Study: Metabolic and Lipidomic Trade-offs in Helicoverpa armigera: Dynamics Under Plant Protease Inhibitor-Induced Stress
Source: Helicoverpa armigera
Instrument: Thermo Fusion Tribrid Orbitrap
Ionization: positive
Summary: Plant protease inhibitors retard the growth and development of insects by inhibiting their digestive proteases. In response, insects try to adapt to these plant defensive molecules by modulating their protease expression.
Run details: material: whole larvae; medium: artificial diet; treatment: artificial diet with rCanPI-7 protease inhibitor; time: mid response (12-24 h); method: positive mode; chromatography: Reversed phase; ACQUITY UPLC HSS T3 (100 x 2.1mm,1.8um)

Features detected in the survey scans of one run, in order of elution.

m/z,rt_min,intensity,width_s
414.267,0.72,8.0e4,13
267.097,0.72,7.9e4,7
435.196,0.72,7.9e4,8
305.134,0.75,7.0e5,9
383.181,0.75,5.7e5,13
554.252,0.75,3.4e5,11
369.129,0.75,3.2e5,9
311.204,0.75,2.9e5,9
479.249,0.75,2.7e5,17
267.178,0.75,2.4e5,9
345.129,0.75,2.4e5,9
311.123,0.75,2.3e5,11
405.093,0.75,2.2e5,11
329.134,0.75,2.1e5,9
371.144,0.75,1.7e5,7
459.304,0.75,1.7e5,17
373.124,0.75,1.4e5,9
351.200,0.75,1.3e5,7
570.337,0.75,1.2e5,7
592.207,0.75,1.2e5,7
359.144,0.75,1.2e5,7
300.191,0.75,1.2e5,13
458.293,0.75,1.2e5,11
413.155,0.75,9.8e4,11
288.179,0.75,9.2e4,7
273.168,0.75,7.8e4,7
462.266,0.75,7.2e4,11
367.137,0.78,6.2e5,9
441.293,0.78,5.0e5,15
412.243,0.78,3.6e5,11
474.161,0.78,3.6e5,9
466.288,0.78,3.0e5,9
436.205,0.78,2.5e5,9
498.286,0.78,2.0e5,11
313.139,0.78,1.5e5,11
357.129,0.78,1.5e5,11
319.150,0.78,1.5e5,7
395.144,0.78,1.3e5,9
330.194,0.78,1.2e5,7
341.134,0.78,9.9e4,9
337.139,0.78,9.6e4,11
548.295,0.78,9.5e4,11
289.160,0.78,9.5e4,9
389.119,0.78,8.8e4,9
290.205,0.78,7.9e4,9
403.171,0.78,7.9e4,17
409.303,0.78,7.8e4,7
566.305,0.78,7.0e4,9
393.201,0.78,6.8e4,11
287.124,0.81,1.4e6,7
943.521,0.81,4.3e5,9
395.217,0.81,2.6e5,9
379.149,0.81,2.4e5,11
510.280,0.81,2.1e5,9
445.181,0.81,2.1e5,11
381.165,0.81,2.0e5,13
397.160,0.81,1.3e5,9
269.173,0.81,1.1e5,24
307.129,0.81,7.5e4,13
399.175,0.81,7.2e4,9
427.170,0.81,7.1e4,7
548.235,0.81,6.7e4,9
350.190,0.81,6.1e4,17
289.178,0.81,6.1e4,13
590.282,0.84,8.4e5,9
344.210,0.84,6.0e5,7
309.204,0.84,5.5e5,15
291.194,0.84,4.7e5,17
443.238,0.84,4.1e5,11
568.321,0.84,4.0e5,15
496.324,0.84,2.8e5,9
385.196,0.84,2.7e5,15
441.222,0.84,2.4e5,13
588.266,0.84,2.3e5,13
271.150,0.84,2.2e5,7
328.223,0.84,2.1e5,9
439.206,0.84,1.6e5,19
340.155,0.84,1.4e5,7
307.188,0.84,1.2e5,15
606.277,0.84,1.1e5,13
466.173,0.84,1.0e5,7
325.199,0.84,1.0e5,19
475.227,0.84,8.4e4,7
508.264,0.84,8.4e4,11
308.220,0.84,7.7e4,7
385.160,0.84,6.6e4,9
348.272,0.87,1.1e6,11
550.311,0.87,9.2e5,11
423.283,0.87,4.2e5,35
552.267,0.87,3.5e5,9
481.264,0.87,2.9e5,11
405.272,0.87,2.9e5,15
592.298,0.87,2.8e5,9
458.345,0.87,2.4e5,11
399.283,0.87,2.1e5,11
838.475,0.87,2.1e5,9
297.144,0.87,2.1e5,9
320.216,0.87,1.9e5,20
462.340,0.87,1.6e5,9
363.154,0.87,1.5e5,13
222.028,0.87,1.4e5,17
327.214,0.87,1.4e5,15
363.298,0.87,1.4e5,13
574.308,0.87,1.4e5,15
334.293,0.87,1.3e5,7
427.207,0.87,1.3e5,9
273.183,0.87,1.3e5,17
397.196,0.87,1.3e5,15
510.339,0.87,1.3e5,9
471.196,0.87,1.3e5,9
395.180,0.87,1.3e5,13
882.501,0.87,1.0e5,9
450.267,0.87,1.0e5,7
407.157,0.87,1.0e5,9
401.155,0.87,1.0e5,13
480.252,0.87,8.9e4,13
474.259,0.87,8.9e4,7
341.170,0.87,8.5e4,9
413.191,0.87,8.1e4,7
339.155,0.87,8.1e4,15
494.293,0.87,7.8e4,7
309.144,0.87,7.6e4,7
456.331,0.87,7.2e4,28
441.186,0.87,7.1e4,9
283.116,0.87,6.7e4,15
302.194,0.87,6.3e4,7
513.243,0.87,6.2e4,9
371.217,0.91,1.3e6,9
554.342,0.91,1.1e6,9
358.225,0.91,7.6e5,7
500.301,0.91,7.3e5,11
451.206,0.91,7.2e5,11
311.220,0.91,6.3e5,19
448.303,0.91,4.0e5,11
275.199,0.91,3.9e5,20
295.129,0.91,3.9e5,11
706.397,0.91,3.6e5,9
750.423,0.91,3.5e5,11
536.293,0.91,3.3e5,13
430.292,0.91,3.3e5,11
347.181,0.91,3.0e5,9
794.449,0.91,2.9e5,11
528.335,0.91,2.7e5,9
333.261,0.91,2.6e5,9
517.327,0.91,2.5e5,11
532.300,0.91,2.4e5,9
349.196,0.91,2.2e5,13
465.291,0.91,2.0e5,11
504.269,0.91,1.9e5,13
469.181,0.91,1.9e5,9
280.233,0.91,1.9e5,19
344.241,0.91,1.7e5,13
464.280,0.91,1.7e5,11
482.291,0.91,1.6e5,11
461.212,0.91,1.5e5,11
550.347,0.91,1.5e5,7
300.324,0.91,1.4e5,7
288.251,0.91,1.4e5,9
461.238,0.91,1.1e5,15
391.183,0.91,1.1e5,13
488.295,0.91,1.1e5,7
486.324,0.91,1.1e5,11
417.186,0.91,9.4e4,13
798.480,0.91,9.1e4,9
347.160,0.91,8.4e4,11
323.160,0.91,8.1e4,15
452.309,0.91,7.8e4,9
412.282,0.91,7.6e4,7
372.272,0.91,7.4e4,11
941.505,0.91,7.3e4,9
538.257,0.91,7.3e4,7
463.275,0.91,7.2e4,9
337.199,0.91,7.1e4,9
490.254,0.91,6.0e4,7
447.212,0.91,6.0e4,9
297.240,0.94,1.2e6,11
862.532,0.94,9.5e5,11
467.201,0.94,8.7e5,11
462.296,0.94,8.6e5,9
463.254,0.94,7.7e5,11
484.309,0.94,7.1e5,11
355.243,0.94,5.1e5,11
506.322,0.94,4.8e5,11
622.376,0.94,4.6e5,9
447.280,0.94,4.5e5,11
906.558,0.94,4.4e5,9
483.340,0.94,3.8e5,9
401.298,0.94,3.6e5,9
666.402,0.94,3.4e5,9
315.251,0.94,3.1e5,11
355.209,0.94,3.1e5,17
662.371,0.94,3.1e5,11
429.245,0.94,2.9e5,11
449.191,0.94,2.9e5,15
795.409,0.94,2.9e5,9
442.298,0.94,2.7e5,17
710.428,0.94,2.4e5,11
839.435,0.94,2.4e5,9
441.128,0.94,2.3e5,11
329.230,0.94,2.1e5,19
618.345,0.94,2.0e5,9
950.584,0.94,1.9e5,9
464.311,0.94,1.7e5,9
883.462,0.94,1.5e5,7
431.769,0.94,1.5e5,11
400.267,0.94,1.4e5,19
866.563,0.94,1.3e5,9
754.454,0.94,1.3e5,11
502.240,0.94,1.3e5,7
269.113,0.94,1.2e5,7
574.319,0.94,1.0e5,11
453.782,0.94,1.0e5,9
318.277,0.94,9.6e4,15
267.194,0.94,9.3e4,19
409.756,0.94,8.4e4,9
553.216,0.94,7.4e4,7
465.186,0.94,7.4e4,13
515.259,0.94,7.4e4,11
429.186,0.94,6.8e4,9
281.170,0.94,6.6e4,11
534.278,0.94,6.3e4,13
432.235,0.97,1.2e6,15
293.209,0.97,8.8e5,22
440.283,0.97,6.8e5,11
778.511,0.97,6.3e5,9
475.277,0.97,6.3e5,11
351.212,0.97,5.5e5,17
578.350,0.97,4.6e5,11
260.257,0.97,4.3e5,9
409.160,0.97,3.9e5,11
372.241,0.97,3.4e5,9
822.537,0.97,3.2e5,9
331.246,0.97,2.8e5,20
453.186,0.97,2.7e5,11
751.384,0.97,2.6e5,9
369.167,0.97,2.4e5,9
281.100,0.97,2.4e5,11
255.147,0.97,2.2e5,7
418.270,0.97,2.2e5,9
707.357,0.97,2.1e5,11
431.215,0.97,2.0e5,7
411.235,0.97,1.7e5,15
731.394,0.97,1.6e5,15
420.285,0.97,1.5e5,11
451.227,0.97,1.5e5,9
331.207,0.97,1.5e5,9
707.430,0.97,1.2e5,9
253.139,0.97,1.2e5,9
383.159,0.97,1.1e5,7
272.257,0.97,8.0e4,7
356.277,0.97,7.9e4,15
690.459,1.00,9.4e5,9
734.485,1.00,8.5e5,9
574.287,1.00,7.1e5,9
572.272,1.00,6.7e5,9
556.358,1.00,4.5e5,7
455.201,1.00,4.0e5,9
490.298,1.00,3.2e5,11
520.345,1.00,3.0e5,11
318.189,1.00,2.8e5,9
446.272,1.00,2.8e5,11
349.175,1.00,2.7e5,11
564.371,1.00,2.4e5,9
370.329,1.00,1.8e5,11
394.233,1.00,1.8e5,13
408.308,1.00,1.6e5,7
376.303,1.00,1.6e5,11
502.288,1.00,1.6e5,11
258.277,1.00,1.6e5,7
608.397,1.00,1.5e5,7
439.227,1.00,1.1e5,7
269.209,1.00,1.0e5,24
619.306,1.00,1.0e5,9
434.272,1.00,9.7e4,11
338.267,1.00,8.8e4,17
374.288,1.00,7.1e4,13
518.321,1.03,1.2e6,11
598.376,1.03,8.4e5,9
425.227,1.03,7.8e5,13
646.433,1.03,7.7e5,11
602.407,1.03,7.2e5,9
558.313,1.03,6.3e5,9
556.298,1.03,5.2e5,9
492.269,1.03,4.5e5,11
348.308,1.03,4.3e5,9
554.351,1.03,3.1e5,7
445.324,1.03,3.0e5,9
476.319,1.03,2.7e5,9
409.253,1.03,2.7e5,22
381.201,1.03,2.2e5,20
460.360,1.03,2.2e5,9
555.232,1.03,1.7e5,15
369.261,1.03,1.3e5,20
396.249,1.03,1.2e5,9
323.220,1.03,1.1e5,22
380.275,1.03,1.1e5,15
445.264,1.03,8.2e4,18
784.581,1.03,7.7e4,55
507.232,1.06,1.1e6,9
377.191,1.06,1.1e6,17
267.121,1.06,8.9e5,6
558.381,1.06,6.6e5,9
486.303,1.06,5.6e5,15
391.149,1.06,4.6e5,16
476.274,1.06,3.5e5,13
514.355,1.06,3.3e5,9
351.251,1.06,2.7e5,13
423.212,1.06,2.5e5,29
383.217,1.06,2.4e5,18
346.257,1.06,2.3e5,11
432.293,1.06,2.3e5,7
451.266,1.06,2.2e5,9
395.204,1.06,1.8e5,9
465.024,1.06,1.7e5,11
421.315,1.06,1.6e5,9
363.212,1.06,1.3e5,13
354.261,1.06,1.2e5,13
469.277,1.06,1.2e5,11
467.021,1.06,1.2e5,9
706.490,1.06,9.2e4,11
414.212,1.06,9.1e4,11
404.298,1.06,8.4e4,29
362.288,1.06,8.0e4,9
412.303,1.06,6.3e4,22
453.164,1.09,1.0e6,11
427.314,1.09,9.6e5,11
362.324,1.09,8.6e5,11
274.286,1.09,7.6e5,9
340.280,1.09,4.6e5,9
491.258,1.09,3.2e5,11
460.266,1.09,3.2e5,11
503.308,1.09,2.6e5,11
382.277,1.09,2.4e5,7
442.313,1.09,2.3e5,13
435.175,1.09,2.3e5,9
470.329,1.09,2.3e5,9
356.254,1.09,2.2e5,9
704.512,1.09,2.1e5,11
263.080,1.09,1.8e5,9
379.245,1.09,1.6e5,13
748.537,1.09,1.6e5,13
773.440,1.09,1.6e5,5
660.485,1.09,1.4e5,16
574.413,1.09,1.3e5,7
528.407,1.09,1.1e5,16
618.439,1.09,1.1e5,9
259.168,1.09,1.1e5,22
467.298,1.09,1.0e5,15
409.304,1.09,9.9e4,28
573.368,1.09,9.1e4,11
792.563,1.09,9.0e4,15
551.355,1.09,7.9e4,11
360.272,1.09,7.0e4,15
275.271,1.12,1.4e6,7
285.131,1.12,1.2e6,11
419.238,1.12,1.2e6,11
296.254,1.12,9.8e5,7
323.183,1.12,5.0e5,11
275.266,1.12,4.8e5,11
688.474,1.12,2.5e5,7
353.194,1.12,2.2e5,15
616.459,1.12,2.0e5,15
437.191,1.12,1.7e5,20
449.296,1.12,1.4e5,11
335.183,1.12,1.2e5,16
465.270,1.12,8.8e4,9
529.342,1.12,8.8e4,11
595.382,1.12,6.4e4,11
480.329,1.12,6.2e4,16
274.284,1.15,9.4e5,13
427.243,1.15,3.5e5,15
371.277,1.15,3.3e5,11
274.291,1.15,3.2e5,11
367.245,1.15,2.7e5,26
442.350,1.15,2.4e5,16
375.175,1.15,2.3e5,18
274.294,1.15,2.0e5,7
572.433,1.15,1.6e5,15
718.527,1.15,1.5e5,20
820.501,1.15,7.6e4,13
411.269,1.18,3.1e5,16
511.206,1.18,2.6e5,13
375.154,1.18,2.0e5,11
372.345,1.18,1.1e5,7
484.381,1.18,6.8e4,11
316.282,1.21,9.7e5,9
359.180,1.21,4.1e5,11
269.163,1.21,3.7e5,11
334.293,1.21,3.0e5,9
542.350,1.21,2.1e5,15
407.238,1.21,2.0e5,16
494.285,1.21,1.2e5,26
720.506,1.21,1.1e5,9
373.173,1.21,8.6e4,22
490.277,1.21,8.6e4,9
806.579,1.21,8.4e4,18
230.246,1.21,7.5e4,7
533.248,1.21,7.2e4,9
305.209,1.21,6.6e4,15
253.214,1.21,6.1e4,9
